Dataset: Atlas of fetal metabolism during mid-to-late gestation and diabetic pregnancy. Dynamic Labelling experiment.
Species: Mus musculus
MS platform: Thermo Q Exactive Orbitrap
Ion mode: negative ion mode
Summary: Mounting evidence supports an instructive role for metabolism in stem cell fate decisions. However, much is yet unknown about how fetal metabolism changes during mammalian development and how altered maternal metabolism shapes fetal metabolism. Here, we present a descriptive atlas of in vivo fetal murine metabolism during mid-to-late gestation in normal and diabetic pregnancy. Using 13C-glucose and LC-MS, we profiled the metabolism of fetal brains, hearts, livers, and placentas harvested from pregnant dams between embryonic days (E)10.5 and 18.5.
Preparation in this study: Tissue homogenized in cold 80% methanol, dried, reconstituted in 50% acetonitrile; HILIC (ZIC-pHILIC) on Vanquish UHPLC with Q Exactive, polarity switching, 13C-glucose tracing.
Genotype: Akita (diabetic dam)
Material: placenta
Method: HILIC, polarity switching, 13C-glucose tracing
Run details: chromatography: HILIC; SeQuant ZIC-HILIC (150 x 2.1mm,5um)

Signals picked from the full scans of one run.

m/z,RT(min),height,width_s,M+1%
82.0396,4.72,3.1e4,119,-
116.0643,4.72,2.9e4,24,-
266.0887,4.72,2.7e4,47,-
211.1076,4.72,2.6e4,27,-
582.2469,4.72,2.4e4,12,-
200.1028,4.72,2.4e4,15,-
307.1653,4.72,2.3e4,50,-
227.0913,4.72,2.2e4,57,-
116.0778,4.72,2.1e4,15,-
160.9480,4.72,2.1e4,25,-
933.4831,4.72,2.0e4,12,-
176.0915,4.72,1.9e4,15,-
386.1806,4.72,1.9e4,100,-
241.1183,4.72,1.8e4,34,-
198.9986,4.72,1.7e4,113,-
118.0032,4.72,1.3e4,110,-
173.0553,4.77,1.8e5,18,-
171.0649,4.77,1.3e5,24,-
160.0600,4.77,1.3e5,24,-
763.4640,4.77,1.3e5,15,35
141.0655,4.77,1.0e5,15,-
142.0647,4.77,9.1e4,18,-
127.0749,4.77,8.8e4,24,-
295.1497,4.77,8.5e4,15,-
140.0702,4.77,8.2e4,50,-
198.9905,4.77,8.0e4,21,-
134.0807,4.77,6.5e4,21,-
317.1315,4.77,6.4e4,21,-
128.0702,4.77,6.3e4,28,-
159.0912,4.77,6.0e4,18,-
157.0967,4.77,5.6e4,21,-
120.0551,4.77,5.5e4,129,-
267.0338,4.77,5.2e4,24,-
189.0756,4.77,5.1e4,34,-
145.0504,4.77,4.6e4,18,-
136.0501,4.77,4.2e4,126,-
133.0505,4.77,3.7e4,116,-
192.1016,4.77,3.6e4,27,-
211.0824,4.77,3.5e4,24,-
668.3679,4.77,3.2e4,18,-
122.0343,4.77,3.1e4,24,-
181.0353,4.77,3.0e4,15,-
228.0977,4.77,2.9e4,15,-
154.0607,4.77,2.9e4,31,-
174.0758,4.77,2.9e4,24,-
265.0560,4.77,2.9e4,15,-
443.1225,4.77,2.7e4,28,-
188.0916,4.77,2.6e4,40,-
127.0386,4.77,2.5e4,84,-
236.1043,4.77,2.5e4,70,-
699.3253,4.77,2.3e4,12,-
116.9330,4.77,2.3e4,149,-
131.0345,4.77,2.3e4,44,-
414.1690,4.77,2.2e4,12,-
121.0393,4.77,2.2e4,126,-
143.0447,4.77,2.2e4,27,-
170.0939,4.77,2.1e4,24,-
244.1179,4.77,2.1e4,18,-
160.0502,4.77,2.1e4,43,-
200.0528,4.77,2.1e4,15,-
133.0393,4.77,2.1e4,119,-
162.0760,4.77,2.0e4,21,-
186.0769,4.77,2.0e4,67,-
138.9691,4.77,1.8e4,24,-
155.0811,4.77,1.8e4,21,-
202.0719,4.77,1.7e4,28,-
135.0549,4.77,1.6e4,81,-
164.0451,4.77,1.6e4,84,-
125.0957,4.77,1.5e4,143,-
880.5429,4.82,1.2e5,15,49
116.0668,4.82,1.2e5,15,-
529.3067,4.82,9.4e4,15,31
235.0076,4.82,9.2e4,15,-
646.3855,4.82,8.8e4,15,30
196.0273,4.82,8.4e4,24,-
116.0745,4.82,8.4e4,21,-
434.2101,4.82,8.4e4,21,-
81.0444,4.82,8.2e4,18,-
86.0233,4.82,7.8e4,27,-
847.4464,4.82,6.8e4,21,31
125.0342,4.82,6.8e4,24,-
730.3676,4.82,6.8e4,21,34
613.2888,4.82,6.1e4,21,-
138.0182,4.82,5.8e4,165,-
117.0674,4.82,5.2e4,21,-
551.2885,4.82,5.0e4,18,-
151.0172,4.82,4.3e4,15,-
227.1025,4.82,4.0e4,31,-
262.0535,4.82,3.9e4,21,-
204.0787,4.82,3.7e4,12,-
127.0134,4.82,3.6e4,24,-
150.0215,4.82,3.6e4,18,-
187.0602,4.82,3.3e4,34,-
496.2107,4.82,3.2e4,18,-
964.5244,4.82,3.1e4,18,-
997.6207,4.82,3.1e4,12,-
215.0913,4.82,2.7e4,37,-
312.0904,4.82,2.4e4,24,-
184.1076,4.82,2.3e4,31,-
283.1323,4.82,2.3e4,18,-
196.0554,4.82,2.2e4,24,-
197.0919,4.82,2.1e4,57,-
199.1327,4.82,2.1e4,146,-
234.0111,4.82,2.1e4,12,-
123.0185,4.82,2.0e4,126,-
172.0965,4.82,2.0e4,31,-
119.0235,4.82,2.0e4,25,-
184.0603,4.82,1.6e4,67,-
185.0444,4.82,1.5e4,63,-
242.1751,4.82,1.3e4,90,-
245.1132,4.87,1.2e5,24,-
252.0218,4.87,1.1e5,15,-
246.1085,4.87,1.0e5,24,-
433.1921,4.87,1.0e5,34,17
118.0494,4.87,1.0e5,28,-
151.0185,4.87,7.9e4,15,-
162.9562,4.87,6.5e4,37,-
134.9716,4.87,5.7e4,31,-
307.0833,4.87,5.7e4,15,-
201.0867,4.87,5.1e4,24,-
168.0401,4.87,4.4e4,18,-
191.0005,4.87,4.3e4,15,-
127.0498,4.87,4.3e4,37,-
290.0870,4.87,3.7e4,21,-
84.0077,4.87,3.5e4,50,-
319.1497,4.87,3.3e4,12,-
156.0655,4.87,3.0e4,35,-
101.0706,4.87,3.0e4,28,-
212.0584,4.87,2.9e4,21,-
113.0705,4.87,2.9e4,18,-
242.1136,4.87,2.8e4,24,-
192.9968,4.87,2.8e4,12,-
260.1327,4.87,2.2e4,31,-
111.0549,4.87,2.2e4,74,-
262.1439,4.87,1.9e4,64,-
108.0188,4.92,1.9e5,18,-
152.0217,4.92,1.4e5,18,-
103.0386,4.92,1.0e5,28,-
116.0753,4.92,7.2e4,21,-
357.1241,4.92,7.1e4,27,-
338.1081,4.92,7.1e4,25,-
161.0553,4.92,5.2e4,21,-
249.0458,4.92,4.8e4,27,-
79.9555,4.92,4.4e4,146,-
284.0353,4.92,4.3e4,27,-
222.0347,4.92,4.2e4,27,-
401.1137,4.92,4.1e4,24,-
518.1923,4.92,3.1e4,24,-
635.2703,4.92,2.9e4,24,-
226.1073,4.92,2.3e4,100,-
168.0568,4.92,2.2e4,208,-
111.0437,4.92,2.2e4,149,-
223.0271,4.92,2.2e4,149,-
138.9860,4.92,2.0e4,31,-
240.1423,4.92,2.0e4,139,-
265.0772,4.92,2.0e4,21,-
138.0658,4.92,1.9e4,100,-
194.9386,4.92,1.7e4,19,-
869.4286,4.92,1.7e4,21,-
124.0389,4.92,1.4e4,97,-
131.0699,4.92,1.2e4,46,-
240.0454,4.97,7.7e4,31,-
343.1133,4.97,4.8e4,28,-
202.0821,4.97,4.5e4,45,-
376.1168,4.97,3.2e4,31,-
166.0462,4.97,2.5e4,67,-
166.0166,4.97,2.5e4,48,-
132.0287,4.97,2.4e4,19,-
150.0167,4.97,2.1e4,12,-
94.9761,4.97,1.5e4,43,-
74.9893,4.97,1.5e4,43,-
262.0276,5.02,6.0e4,13,-
119.0334,5.02,3.4e4,26,-
166.0601,5.02,2.5e4,20,-
212.9994,5.02,2.5e4,13,-
177.0390,5.02,1.8e4,19,-
122.0233,5.02,1.7e4,234,-
126.0545,5.02,1.7e4,46,-
209.0893,5.02,1.3e4,36,-
110.0597,5.08,6.6e4,23,-
241.0932,5.08,5.1e4,30,-
302.0538,5.08,4.3e4,13,-
254.0330,5.08,4.1e4,20,-
220.9350,5.08,3.1e4,33,-
176.0314,5.08,2.9e4,16,-
152.0453,5.08,2.4e4,81,-
92.0491,5.08,2.1e4,16,-
298.9125,5.08,1.6e4,27,-
166.9560,5.08,1.4e4,30,-
154.9459,5.13,1.6e5,33,-
154.0495,5.13,1.3e5,23,-
140.9767,5.13,9.8e4,37,-
292.1658,5.13,9.6e4,26,-
400.8664,5.13,5.8e4,30,-
216.0243,5.13,3.7e4,13,-
343.8951,5.13,2.9e4,27,-
184.9662,5.13,2.6e4,37,-
281.9963,5.13,2.4e4,13,-
132.9220,5.13,2.1e4,33,-
416.8404,5.13,1.7e4,24,75
138.9400,5.13,1.6e4,30,-
155.9455,5.13,1.5e4,24,-
282.9100,5.13,1.1e4,20,-
277.1834,5.13,1.0e4,30,-
256.0584,5.19,1.6e5,20,9
212.0223,5.19,1.4e5,17,-
163.0598,5.19,1.2e5,20,-
131.0448,5.19,4.7e4,51,-
222.0971,5.19,4.5e4,26,-
312.0102,5.19,4.4e4,30,-
237.9311,5.19,4.2e4,30,-
211.0383,5.19,3.6e4,23,-
312.9134,5.19,2.5e4,24,-
258.0740,5.19,2.2e4,14,-
173.9562,5.19,2.1e4,30,-
252.0651,5.19,1.9e4,20,-
286.9239,5.19,1.5e4,20,-
446.0955,5.19,1.5e4,27,-
174.9533,5.19,1.3e4,27,-
134.8634,5.19,9.8e3,14,-
228.1228,5.19,9.2e3,23,-
122.9661,5.24,1.7e5,37,-
162.9590,5.24,1.5e5,20,-
270.0645,5.24,7.3e4,20,-
229.0473,5.24,3.5e4,17,-
377.9816,5.24,3.4e4,30,-
244.9047,5.24,3.4e4,27,-
264.0594,5.24,3.3e4,20,-
165.0630,5.24,2.2e4,23,-
203.0096,5.24,2.1e4,24,-
324.0715,5.24,2.1e4,17,-
280.9020,5.24,1.6e4,27,-
220.0818,5.24,1.3e4,34,-
153.0292,5.30,1.8e5,20,-
784.1475,5.30,1.3e5,23,36
391.5699,5.30,1.2e5,32,34
265.0433,5.30,5.7e4,20,-
174.0290,5.30,5.3e4,17,-
341.1453,5.30,4.5e4,20,-
204.9121,5.30,4.0e4,33,-
171.9590,5.30,3.4e4,33,-
255.0875,5.30,2.4e4,30,-
183.0400,5.30,1.9e4,17,-
352.8607,5.30,1.8e4,27,-
528.0514,5.30,1.8e4,20,-
260.9279,5.30,1.5e4,24,-
290.0283,5.30,1.5e4,24,-
96.9869,5.30,1.4e4,27,-
145.9821,5.30,1.2e4,20,-
156.9428,5.30,1.1e4,20,-
361.0028,5.30,9.9e3,17,-
496.1159,5.30,9.9e3,13,-
281.1496,5.30,9.1e3,20,-
188.9380,5.36,1.3e5,30,-
334.8951,5.36,8.8e4,30,-
294.9025,5.36,8.7e4,30,-
277.9238,5.36,5.6e4,27,-
206.9487,5.36,4.3e4,30,-
268.9235,5.36,3.2e4,24,-
283.0675,5.36,3.0e4,17,-
310.8766,5.36,2.5e4,24,-
320.8944,5.36,2.5e4,24,-
417.9740,5.36,2.4e4,24,-
350.8688,5.36,2.3e4,24,-
321.0103,5.36,2.3e4,27,-
440.8588,5.36,2.0e4,24,-
157.0103,5.36,1.6e4,14,-
272.0179,5.36,1.4e4,24,-
483.9451,5.36,1.3e4,24,-
523.9376,5.36,9.1e3,17,-
252.9344,5.41,1.1e5,14,-
254.9324,5.41,1.1e5,14,-
258.1814,5.41,1.0e5,20,11
300.0079,5.41,8.5e4,14,-
302.0058,5.41,7.6e4,14,-
142.9158,5.41,5.9e4,14,-
140.9179,5.41,5.5e4,14,-
172.0227,5.41,3.3e4,13,-
103.0022,5.47,5.7e4,30,-
163.0233,5.47,4.9e4,27,-
136.8760,5.47,4.7e4,17,-
138.8739,5.47,4.5e4,13,-
277.0855,5.47,3.4e4,30,-
174.1122,5.47,1.9e4,20,-
348.0858,5.53,8.5e4,20,-
246.8969,5.53,6.6e4,30,-
286.1875,5.53,6.2e4,23,-
214.1073,5.53,5.5e4,27,-
180.9248,5.53,3.9e4,30,-
290.0872,5.53,3.8e4,20,-
143.0448,5.53,3.5e4,20,-
306.0754,5.53,1.8e4,74,-
163.0387,5.58,1.4e5,13,-
240.0212,5.58,9.8e4,13,-
164.0373,5.58,8.5e4,13,-
269.0538,5.58,6.7e4,13,-
119.0488,5.58,5.9e4,13,-
233.0767,5.58,4.4e4,17,-
224.0118,5.58,4.4e4,27,-
161.0554,5.58,4.3e4,20,-
268.1042,5.58,3.3e4,17,-
194.0670,5.58,3.1e4,13,-
378.1029,5.58,2.2e4,17,-
230.9851,5.58,1.1e4,43,-
189.0020,5.64,1.6e5,20,-
174.0394,5.64,1.5e5,20,-
187.1075,5.64,9.9e4,17,-
154.0164,5.64,7.7e4,13,-
246.9606,5.64,3.0e4,13,-
239.0024,5.69,1.5e5,13,-
232.9235,5.69,1.5e5,20,-
226.9758,5.69,1.2e5,17,-
132.8664,5.69,9.0e4,20,-
192.9872,5.69,8.5e4,13,-
245.1132,5.69,7.8e4,30,-
191.0548,5.69,6.2e4,13,-
232.0927,5.69,6.2e4,23,-
166.0120,5.69,5.8e4,13,-
201.1231,5.69,4.6e4,13,-
192.0218,5.69,4.1e4,42,-
162.8375,5.69,4.0e4,13,-
159.0761,5.69,3.8e4,13,-
133.0127,5.69,3.8e4,34,-
289.0684,5.69,3.7e4,13,-
362.1015,5.69,2.9e4,13,-
136.8617,5.69,2.2e4,20,-
76.9575,5.69,2.0e4,13,-
177.0392,5.69,2.0e4,13,-
273.1196,5.69,1.8e4,17,-
386.1806,5.69,1.6e4,26,-
127.9974,5.69,1.5e4,23,-
150.8851,5.74,1.9e5,13,-
258.9201,5.74,1.9e5,17,-
96.9683,5.74,1.5e5,17,-
210.9304,5.74,1.5e5,20,-
276.9306,5.74,1.4e5,13,-
210.8410,5.74,1.3e5,13,-
75.0073,5.74,1.3e5,17,-
96.9206,5.74,1.3e5,13,-
102.0182,5.74,1.3e5,97,-
134.8932,5.74,1.3e5,20,-
312.9072,5.74,1.3e5,13,24
198.9530,5.74,1.2e5,20,-
295.0830,5.74,1.1e5,13,-
112.9866,5.74,1.1e5,39,-
330.9178,5.74,1.0e5,13,-
208.8440,5.74,9.3e4,13,-
272.7942,5.74,9.0e4,10,-
286.9110,5.74,8.3e4,20,-
173.0806,5.74,7.4e4,17,-
417.1783,5.74,7.2e4,17,-
212.8381,5.74,6.6e4,13,-
98.9654,5.74,6.5e4,13,-
293.9962,5.74,6.2e4,13,-
154.8792,5.74,6.2e4,13,-
257.9236,5.74,5.6e4,10,-
134.8635,5.74,5.1e4,20,-
160.8405,5.74,4.8e4,13,-
209.9329,5.74,4.1e4,17,-
74.9605,5.74,4.1e4,20,-
332.9146,5.74,4.0e4,13,-
288.9080,5.74,3.9e4,17,-
372.9693,5.74,3.8e4,13,-
419.1751,5.74,3.1e4,13,-
161.0076,5.74,3.1e4,23,-
131.0347,5.74,3.1e4,47,-
311.9110,5.74,2.8e4,13,-
144.0287,5.74,2.8e4,17,-
197.9566,5.74,2.8e4,20,-
328.1673,5.74,2.6e4,13,-
233.9230,5.74,2.2e4,17,-
242.1025,5.74,2.2e4,114,-
144.0552,5.74,2.2e4,122,-
114.0585,5.74,2.0e4,13,-
234.9204,5.74,1.9e4,13,-
229.0706,5.74,1.7e4,69,-
423.9267,5.74,1.7e4,17,-
184.0606,5.74,1.6e4,33,-
172.0610,5.74,1.5e4,19,-
363.9705,5.74,1.4e4,13,-
116.0240,5.74,1.4e4,30,-
191.0660,5.80,9.2e4,23,-
340.0414,5.80,3.8e4,13,-
152.9943,5.80,2.1e4,26,-
470.2235,5.80,1.9e4,16,-
304.0653,5.86,7.0e4,13,-
94.9915,5.86,3.6e4,129,-
148.0615,5.86,2.4e4,13,-
154.9583,5.86,1.7e4,116,-
213.0870,5.86,1.4e4,13,-
122.9661,5.91,1.7e5,16,-
140.9767,5.91,9.4e4,13,-
206.0456,5.91,5.7e4,16,-
195.0737,5.96,1.8e5,13,-
246.9801,5.96,9.9e4,13,-
258.0280,5.96,5.9e4,19,-
383.1129,5.96,5.7e4,16,-
144.0652,5.96,4.2e4,26,-
357.1402,5.96,3.9e4,16,-
108.0553,5.96,1.3e4,13,-
